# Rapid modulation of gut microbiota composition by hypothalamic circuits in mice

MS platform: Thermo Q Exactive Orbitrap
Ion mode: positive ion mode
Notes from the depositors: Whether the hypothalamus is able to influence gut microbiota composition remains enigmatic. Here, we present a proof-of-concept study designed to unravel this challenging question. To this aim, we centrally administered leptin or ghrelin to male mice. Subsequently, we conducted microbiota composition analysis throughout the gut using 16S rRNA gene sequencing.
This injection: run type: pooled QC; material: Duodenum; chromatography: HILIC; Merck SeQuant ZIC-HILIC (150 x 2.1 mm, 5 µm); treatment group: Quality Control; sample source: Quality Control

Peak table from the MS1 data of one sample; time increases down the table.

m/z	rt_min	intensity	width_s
775.3938	15.70	7.4e4	13
444.2813	15.70	6.4e4	26
375.2057	15.70	6.3e4	32
458.2716	15.70	5.9e4	16
168.1130	15.70	3.8e4	32
100.0757	15.75	2.0e6	48
151.0352	15.75	6.7e5	54
492.2419	15.75	2.5e5	32
381.2130	15.75	1.1e5	13
440.2250	15.75	9.0e4	16
148.9934	15.75	7.8e4	48
192.0617	15.75	7.4e4	57
515.3181	15.75	6.4e4	32
94.0451	15.75	5.4e4	29
199.9753	15.75	4.2e4	41
72.0809	15.81	6.6e5	132
374.2395	15.81	2.9e5	16
345.2238	15.81	2.6e5	13
464.2537	15.81	2.2e5	13
165.0510	15.81	1.7e5	57
783.4354	15.81	1.5e5	13
209.9460	15.81	7.6e4	70
85.0761	15.81	5.2e4	38
80.9480	15.81	4.3e4	38
114.0502	15.81	4.1e4	26
388.2550	15.86	4.5e5	13
347.2285	15.86	4.5e5	16
342.1769	15.86	1.9e5	13
414.2707	15.86	1.6e5	19
371.2398	15.86	7.9e4	29
180.0873	15.86	3.5e4	29
271.1523	15.91	8.8e5	16
541.2977	15.91	5.0e5	16
192.0746	15.91	9.6e4	22
435.2345	15.91	9.5e4	16
278.6757	15.91	6.9e4	13
190.1184	15.91	3.7e4	22
418.2655	15.97	3.4e5	16
90.0579	15.97	1.0e5	51
121.0841	15.97	9.1e4	71
